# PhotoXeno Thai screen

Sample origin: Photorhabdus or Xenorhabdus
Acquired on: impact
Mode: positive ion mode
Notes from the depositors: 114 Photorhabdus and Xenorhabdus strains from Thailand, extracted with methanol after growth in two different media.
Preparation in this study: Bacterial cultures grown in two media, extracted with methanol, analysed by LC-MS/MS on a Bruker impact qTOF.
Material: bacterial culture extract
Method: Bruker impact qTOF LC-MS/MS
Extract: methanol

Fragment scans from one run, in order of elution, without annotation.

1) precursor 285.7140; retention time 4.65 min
Mass       Intensity
285.7138   999
130.0648   358
114.0902   298
126.1023   272
120.0794   234
188.0698   233
237.8296   196
159.0923   195
256.2139   143
277.1989   123
142.0860   120
188.1520   119
140.0807   118
253.1663   116
239.1868   116
115.0875   112
263.2009   109
112.0856   106

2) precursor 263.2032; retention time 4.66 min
Mass       Intensity
101.0585   999
111.0430   869
129.0538   607
99.0792    178
227.1272   161
120.0799   131
245.1386   126
135.1009   117
146.0599   113
117.0902   96
130.0629   87
131.0483   78
188.0704   64
112.0462   61
126.1019   53
112.0858   52
147.0649   46
159.0921   44

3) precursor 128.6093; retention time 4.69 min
Mass       Intensity
103.0535   999
102.0466   771
117.0566   732
115.0528   409
95.0460    197
127.0526   197
111.0902   165
107.0587   134

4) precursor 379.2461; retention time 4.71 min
Mass       Intensity
379.2454   999
286.2057   297
286.7071   89
188.0707   66
159.0918   54
126.1018   34
230.1650   31
205.0971   29
112.0860   18
239.1868   17
256.2132   17
349.7213   17
370.7320   17
287.2083   16
284.2083   15
301.2347   14
253.1662   14
115.0856   13

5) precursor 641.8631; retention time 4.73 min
Mass       Intensity
379.2454   999
633.3522   692
379.7472   410
633.8532   387
634.3544   194
641.8650   188
611.3570   125
380.2477   120
227.1392   109
298.1762   59
611.8586   59
634.8593   41
624.8405   34
381.1133   28
612.3587   28
567.3240   26
625.3443   25
133.0603   25

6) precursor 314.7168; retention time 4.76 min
Mass       Intensity
114.0903   999
142.0856   911
213.1597   430
188.1757   245
185.1647   189
301.2598   101
196.1332   85
143.0890   68
171.1493   60
220.1676   59
115.0936   57
150.1291   57
214.1631   50
227.1752   46
189.1788   25

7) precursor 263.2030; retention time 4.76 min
Mass       Intensity
131.0484   999
101.0588   435
111.0428   380
129.0537   295
103.0533   245
132.0517   138
249.1603   116
120.0798   95
245.1375   75
130.0626   69
203.1538   60
146.0589   60
99.0792    56
166.0874   51
227.1279   50
135.1001   49
183.0923   32
260.0929   30

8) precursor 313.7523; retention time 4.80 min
Mass       Intensity
114.0902   999
142.0856   995
213.1598   501
188.1755   292
185.1647   211
301.2598   127
313.7520   125
196.1332   89
220.1678   83
143.0890   81
150.1290   62
115.0937   61
171.1492   59
214.1628   59
227.1755   57
189.1785   31
186.1681   24
100.0742   21

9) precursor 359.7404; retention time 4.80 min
Mass       Intensity
359.7400   999
286.2059   299
120.0800   79
286.7069   78
126.1016   49
166.0859   41
112.0856   35
230.1643   33
330.2158   29
356.2173   29
256.2123   27
284.2083   24
253.1645   24
301.2353   20
239.1869   20
115.0850   19
277.6924   17
140.0814   17

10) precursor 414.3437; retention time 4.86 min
Mass       Intensity
321.2276   999
114.0912   961
321.7272   839
126.1012   750
379.2460   694
103.0373   661
104.0521   594
378.2384   577
121.0483   561
188.0706   555
136.0618   538
154.1214   538
308.1155   528
142.0857   511
112.0859   505
130.0633   500
157.0653   494
159.0911   494

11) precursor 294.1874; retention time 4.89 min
Mass       Intensity
253.1660   999
188.0704   858
159.0918   449
270.1925   335
130.0646   330
225.1710   322
112.0860   297
185.1035   278
146.0593   262
205.0969   228
271.1837   193
288.2027   148
115.0855   122
254.1696   120
157.1086   112
132.0802   112
189.0737   110
170.0600   109

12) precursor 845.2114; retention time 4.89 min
Mass       Intensity
348.0703   999
136.0610   794
349.0733   118
540.0347   70
410.0262   42
137.0632   42
845.2141   39
97.0271    23
350.0748   20

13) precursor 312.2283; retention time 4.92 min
Mass       Intensity
114.0903   999
142.0853   432
128.0697   250
110.0698   214
120.0793   162
213.1593   135
100.0736   134
215.1046   111
111.0427   100
185.1645   89
171.1492   88
232.1345   87
143.0878   85
134.0262   83
188.1754   83
100.1111   82
156.0750   79
115.0943   74

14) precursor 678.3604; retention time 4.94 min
Mass       Intensity
669.8517   999
348.0706   674
673.3563   601
136.0609   511
670.8438   443
670.3472   366
678.3604   350
513.3174   266
647.8533   243
674.3562   211
547.3365   191
671.3510   191
673.8513   179
288.1837   152
665.3381   152
674.8608   152
97.0278    145
669.7414   143

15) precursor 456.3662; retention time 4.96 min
Mass       Intensity
114.0912   999
456.3666   912
142.0857   849
334.7626   627
343.2822   553
335.2632   327
185.1643   297
326.2438   296
213.1610   283
182.0484   239
344.2849   206
136.0613   203
144.0633   151
320.7587   139
230.1966   137
342.1805   135
104.0512   127
97.0255    115

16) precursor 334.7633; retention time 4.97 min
Mass       Intensity
114.0902   999
142.0855   838
213.1605   469
326.2451   414
185.1647   399
230.1974   172
334.7626   137
327.2481   83
115.0936   67
143.0889   65
214.1638   56
100.0744   46
131.1283   46
186.1680   45
188.1755   27
196.1335   23
227.1755   23
231.2000   20

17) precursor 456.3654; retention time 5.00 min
Mass       Intensity
334.7624   999
114.0899   761
456.3657   754
343.2819   726
142.0859   648
335.2648   341
326.2464   333
185.1656   292
213.1602   277
230.1967   258
344.2852   141
104.0524   133
120.0790   121
335.7648   101
115.0931   80
327.2441   80
159.0922   76
129.1016   73

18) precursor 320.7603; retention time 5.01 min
Mass       Intensity
100.1107   999
114.0902   843
142.0855   829
227.1753   340
188.1758   312
128.1059   301
213.1599   254
156.1013   244
320.7598   141
185.1646   131
301.2589   98
199.1806   97
259.0606   83
157.1371   73
171.1494   66
115.0932   65
143.0884   61
101.1136   60

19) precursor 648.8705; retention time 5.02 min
Mass       Intensity
643.8204   999
644.3220   652
644.8234   277
640.3594   264
227.1394   242
631.3530   214
298.1758   205
640.8582   193
133.0850   192
621.8247   178
334.7631   147
622.3286   130
641.3580   116
632.3541   93
177.1127   81
648.8745   73
99.0425    68
645.3223   67

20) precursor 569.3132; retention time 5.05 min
Mass       Intensity
569.3136   999
379.2457   382
379.7476   251
211.1429   186
159.0918   172
415.2583   168
310.2101   159
213.1594   145
129.1007   119
365.1692   117
128.1059   112
437.0986   109
219.0768   104
193.0962   98
259.1061   90
155.0703   89
149.0711   81
120.0801   80

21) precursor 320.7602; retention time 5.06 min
Mass       Intensity
142.0855   999
114.0903   986
100.1108   748
213.1592   440
227.1757   293
185.1646   202
188.1757   201
128.1058   174
320.7597   168
202.1916   160
156.1018   137
318.1643   103
196.1334   99
301.2599   89
143.0893   83
315.2747   65
101.1139   61
199.1797   61

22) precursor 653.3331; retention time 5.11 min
Mass       Intensity
268.1542   999
653.3352   430
250.1422   210
227.1392   198
232.1342   153
269.1581   137
298.1780   126
241.1552   106
640.8578   101
644.3168   100
233.1186   75
641.3525   74
104.0514   64
133.0611   61
618.8568   52
101.0691   51
644.8185   50
215.1077   45

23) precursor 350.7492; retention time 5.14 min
Mass       Intensity
118.0675   999
343.2817   543
114.0903   376
142.0856   359
173.0419   287
217.1369   267
350.7484   166
213.1612   134
344.2843   90
245.1328   90
230.1970   88
119.0702   73
326.2474   55
185.1643   49
120.0627   46
336.6514   36
174.0468   29
337.1532   28

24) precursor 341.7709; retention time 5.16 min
Mass       Intensity
114.0902   999
142.0855   793
340.2598   310
227.1756   301
199.1805   280
230.1973   160
213.1634   132
341.7710   129
185.1647   126
100.1108   108
326.2498   80
128.1065   77
115.0936   64
143.0884   61
156.1011   52
131.1283   41
228.1792   38
200.1837   29

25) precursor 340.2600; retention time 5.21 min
Mass       Intensity
114.0903   999
100.1107   988
142.0856   397
128.1061   218
213.1631   90
230.1973   85
185.1647   76
156.1013   75
227.1756   70
101.1142   68
115.0938   65
199.1803   55
340.2604   45
326.2516   32
143.0889   31
131.1282   30
100.0743   28

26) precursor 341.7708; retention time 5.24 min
Mass       Intensity
100.1107   999
114.0904   738
142.0857   603
213.1608   244
185.1647   233
340.2603   185
326.2453   166
227.1764   153
341.7707   153
199.1804   102
128.1062   101
230.1973   86
156.1017   70
101.1141   64
244.2130   61
143.0889   48
115.0938   48
131.1283   41

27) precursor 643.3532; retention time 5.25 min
Mass       Intensity
634.8428   999
635.3443   644
635.8450   264
643.3561   250
298.1756   227
612.8487   178
227.1389   177
613.3478   124
636.3447   96
613.8516   50
626.3268   47
133.0598   46
299.1801   35
626.8340   34
429.2162   30
521.7774   27
228.1426   24
270.1806   24

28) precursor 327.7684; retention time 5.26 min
Mass       Intensity
100.1106   999
142.0856   544
114.0903   511
156.1011   359
128.1062   353
227.1754   262
327.7670   150
213.1609   150
188.1753   143
202.1913   128
199.1807   106
185.1658   105
210.1480   92
326.2437   83
101.1146   61
241.1913   61
129.1081   59
152.9470   54

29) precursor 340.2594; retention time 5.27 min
Mass       Intensity
114.0903   999
142.0856   419
100.1108   405
213.1604   106
185.1647   97
128.1061   71
115.0937   60
326.2456   49
244.2132   47
199.1805   37
143.0888   34
131.1281   34
227.1805   33
230.1974   31
156.1031   30
100.0743   28
101.1140   25

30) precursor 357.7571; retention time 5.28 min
Mass       Intensity
100.1106   999
118.0674   725
114.0903   638
142.0855   541
133.0851   385
343.2813   279
134.0265   224
213.1606   200
185.1649   187
99.0429    182
128.1058   180
122.0640   173
227.1751   168
199.1803   162
357.7562   154
144.0769   148
166.0907   130
340.2589   125

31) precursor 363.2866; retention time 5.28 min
Mass       Intensity
142.0858   999
326.2441   701
213.1591   689
114.0904   686
129.0540   569
185.1647   428
188.1759   354
133.0851   337
111.0429   306
363.2854   289
227.1278   274
144.0761   170
99.0431    168
101.0589   156
327.2463   148
245.1376   138
166.0907   109
122.0642   109

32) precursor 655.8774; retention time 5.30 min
Mass       Intensity
650.8283   999
651.3292   477
651.8300   262
312.1919   247
241.1555   238
647.8628   221
647.3652   120
628.8323   115
629.3313   90
652.3351   71
298.1740   67
188.0913   66
648.3706   54
629.8338   53
648.8597   52
655.8848   51
642.3154   48
213.1597   46

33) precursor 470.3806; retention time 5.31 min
Mass       Intensity
233.1286   999
215.1177   721
123.0905   502
155.0690   325
173.0809   308
205.1330   305
149.0704   298
111.0425   238
234.1311   142
216.1216   112
449.2234   110
106.0637   109
159.0913   86
189.1379   83
217.1083   73
124.0921   70
339.1905   69
150.0694   68

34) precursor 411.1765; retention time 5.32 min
Mass       Intensity
409.2171   999
409.1567   826
302.1497   506
411.1769   487
133.0848   419
245.1385   338
308.1699   335
231.1450   294
393.2567   273
236.1272   260
409.1882   258
393.2062   218
252.1291   202
404.2360   192
408.2452   187
385.7507   186
129.0670   168
211.1464   164

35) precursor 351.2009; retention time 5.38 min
Mass       Intensity
100.1107   999
114.0902   434
142.0857   342
343.2816   259
128.1062   214
227.1761   146
199.1803   141
156.1013   139
340.2610   134
348.7783   117
230.1981   79
101.1138   66
185.1643   61
213.1627   60
244.2127   47
344.2849   43
241.1909   42
349.2796   37

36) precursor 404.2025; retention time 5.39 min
Mass       Intensity
404.2012   999
157.0646   409
385.2462   90
385.7483   80
240.1369   65
401.2194   60
158.0688   56
292.2052   55
401.1946   39
314.6998   36
326.2411   26
188.0714   25
245.1613   24
314.2025   23
241.1396   23
219.0762   22
159.0928   22
205.0940   22

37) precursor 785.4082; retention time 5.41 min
Mass       Intensity
785.4102   999
348.0695   141
136.0627   110
133.0838   35
177.1115   25
155.0683   23
134.0887   20
120.0787   19
144.0642   18
530.2637   18
350.0820   17
97.0267    16
316.2174   15
326.2378   15
349.0687   15
496.7215   15
449.1959   15
550.2909   15

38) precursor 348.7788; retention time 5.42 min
Mass       Intensity
100.1107   999
114.0903   494
142.0855   400
128.1062   267
340.2604   221
343.2813   213
348.7781   184
227.1762   180
199.1802   158
156.1015   148
213.1610   101
185.1643   100
230.1976   78
244.2137   66
101.1140   62
241.1913   48
326.2456   48
341.2621   41

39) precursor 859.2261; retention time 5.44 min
Mass       Intensity
348.0702   999
136.0610   705
349.0732   116
540.0342   70
410.0253   48
859.2289   46
137.0631   44
97.0272    22
647.2235   20

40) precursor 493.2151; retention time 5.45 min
Mass       Intensity
493.2155   999
489.2208   768
490.2237   416
491.2269   99
361.1735   59
136.0610   40
387.1536   36
401.1669   24
362.1769   17

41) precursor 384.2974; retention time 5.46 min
Mass       Intensity
133.0851   999
326.2437   960
213.1593   903
102.0663   673
114.0909   663
142.0852   621
185.1648   589
100.1106   416
348.7790   390
155.0985   325
177.1114   287
124.0793   214
343.2815   210
146.0929   200
278.2223   149
349.2784   138
327.2462   134
214.1642   126

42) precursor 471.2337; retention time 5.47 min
Mass       Intensity
233.1287   999
215.1177   523
123.0906   412
155.0697   405
149.0701   330
111.0427   244
234.1321   238
343.1648   192
251.1379   189
205.1329   183
136.0608   145
173.0810   141
361.1747   136
216.1196   122
449.2278   112
365.1714   85
120.0790   85
325.1551   82

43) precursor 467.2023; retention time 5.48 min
Mass       Intensity
233.1286   999
215.1174   496
155.0696   365
123.0906   361
251.1392   223
149.0709   207
205.1336   203
111.0428   149
343.1648   149
361.1739   145
234.1324   125
299.1754   120
173.0803   111
449.2280   98
216.1212   79
317.1852   71
217.1068   68
189.1383   66

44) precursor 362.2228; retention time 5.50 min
Mass       Intensity
100.1107   999
118.0674   396
128.1062   228
156.1011   158
357.2954   155
114.0905   137
142.0860   137
199.1808   131
227.1756   84
358.3000   74
354.2749   66
132.0834   57
343.2813   56
340.2590   54
231.1538   52
101.1144   51
250.1449   51
185.1655   51

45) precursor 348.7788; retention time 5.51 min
Mass       Intensity
100.1108   999
114.0902   248
142.0856   241
340.2608   142
128.1062   115
348.7781   112
227.1765   102
213.1597   101
199.1803   82
185.1647   72
156.1019   66
101.1140   59
343.2807   59
244.2136   55
326.2430   34
341.2634   27
131.1285   22

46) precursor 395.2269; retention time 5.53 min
Mass       Intensity
393.2438   999
392.2541   787
133.0855   727
144.0762   502
392.7537   483
177.1122   460
300.2043   362
166.0903   361
299.2138   252
188.0701   174
188.1037   173
221.1385   131
159.0917   110
300.7030   110
102.0658   107
299.7126   92
155.0990   89
205.0963   75

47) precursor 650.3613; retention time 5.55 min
Mass       Intensity
641.8510   999
642.3520   698
326.2431   415
439.3293   377
650.3617   311
619.8555   297
642.8531   178
241.1548   158
312.1902   149
620.3529   101
213.1608   85
440.3313   84
643.3541   79
400.2505   76
620.8585   68
97.0270    59
134.0258   58
642.4082   52

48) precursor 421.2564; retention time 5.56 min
Mass       Intensity
133.0853   999
421.2562   540
144.0766   519
134.0264   481
177.1113   400
149.0227   364
419.2255   279
166.0903   245
111.0426   243
250.1414   171
122.0631   140
232.1306   136
188.1037   125
165.9995   119
155.0700   118
215.1069   106
175.0973   89
210.1160   89

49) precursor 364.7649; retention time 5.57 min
Mass       Intensity
118.0672   999
134.0259   992
100.1108   835
114.0901   381
142.0854   349
173.0416   318
357.2976   274
231.1510   228
364.7645   183
128.1059   164
156.1024   126
199.1796   124
217.1365   110
155.0683   98
358.2988   86
340.2591   84
227.1801   81
343.2829   79

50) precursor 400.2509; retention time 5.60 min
Mass       Intensity
400.2505   999
307.2108   226
307.7125   56
188.0705   42
213.1339   34
159.0917   31
251.1700   27
134.0258   22
196.1080   20
109.0744   20
205.0966   19
253.1660   16
308.2131   15
298.2223   11
265.0360   10
168.1125   10
129.1012   10
112.0860   10

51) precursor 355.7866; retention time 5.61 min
Mass       Intensity
100.1108   999
128.1060   225
114.0904   194
156.1014   172
142.0855   146
227.1766   122
354.2755   106
199.1806   101
355.7859   83
340.2598   65
101.1141   64
244.2125   60
213.1963   40
241.1911   38
343.2813   33
230.1982   31
185.1646   26
354.1331   21

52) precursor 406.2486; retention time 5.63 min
Mass       Intensity
133.0850   999
245.1379   755
129.0538   398
102.0664   382
227.1280   355
177.1123   339
135.1004   273
149.0708   268
124.0790   252
167.0811   237
155.0986   236
111.0433   214
146.0927   186
101.0584   184
385.2453   171
265.1554   134
99.0798    132
117.0895   132

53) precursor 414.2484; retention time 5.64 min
Mass       Intensity
245.1377   999
414.2485   618
129.0536   490
227.1274   462
149.0702   438
289.0372   410
135.1010   396
111.0427   358
134.0262   353
392.2535   337
133.0852   324
288.0289   322
167.0815   280
166.0890   208
99.0794    197
101.0584   191
265.1551   187
392.7555   174

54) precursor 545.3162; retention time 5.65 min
Mass       Intensity
133.0853   999
177.1119   322
326.2414   230
155.0698   177
545.3161   175
188.1645   155
421.2548   152
239.1487   137
283.1761   128
364.7619   119
195.1241   117
327.2003   106
415.2542   101
287.1465   92
187.1432   90
243.1240   89
259.0732   86
331.1731   85

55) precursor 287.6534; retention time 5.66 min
Mass       Intensity
120.0836   999
141.0892   762
215.1064   529
159.0444   330
150.0940   327
126.0839   169
154.0607   164
238.1178   163
281.1723   160
220.1075   155
157.0644   144
197.0961   125
128.1077   122
173.0593   114
258.1122   111
193.0972   108
233.1166   99
222.1231   95

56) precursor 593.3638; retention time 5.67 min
Mass       Intensity
589.3129   999
589.8149   790
590.3151   494
189.1351   162
590.8167   158
133.0853   155
267.1365   88
177.1128   81
173.0822   54
225.0927   48
414.2514   47
217.1081   46
211.1447   42
591.3177   39
421.2573   36
188.0895   36
155.0725   35
234.1160   34

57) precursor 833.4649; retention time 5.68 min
Mass       Intensity
217.1066   999
425.1904   931
468.2345   925
576.2656   865
449.1921   732
173.0818   612
250.1427   478
421.2565   427
345.1519   381
577.2709   272
833.4656   267
469.2371   265
301.1496   241
450.1974   228
235.1192   228
467.2384   215
233.1271   195
421.7563   165

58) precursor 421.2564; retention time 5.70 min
Mass       Intensity
250.1436   999
232.1331   556
407.1808   368
215.1066   246
408.1661   180
233.1174   132
390.1544   131
251.1470   79
274.0710   66
176.0563   57
159.0441   56
176.0692   51
149.0592   49
372.1440   46
348.1445   41
158.0448   40
421.2557   39
175.0714   32

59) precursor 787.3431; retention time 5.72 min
Mass       Intensity
425.1915   999
426.1949   216
250.1436   189
407.1810   80
232.1334   61
427.1970   34
251.1472   29
408.1683   29
215.1066   23

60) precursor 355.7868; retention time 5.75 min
Mass       Intensity
100.1107   999
128.1058   147
114.0900   146
156.1013   127
244.2113   90
227.1770   88
142.0874   80
354.2786   69
199.1811   65
355.7876   62
340.2621   48
101.1135   37
114.1280   33
120.0795   24
341.2657   22
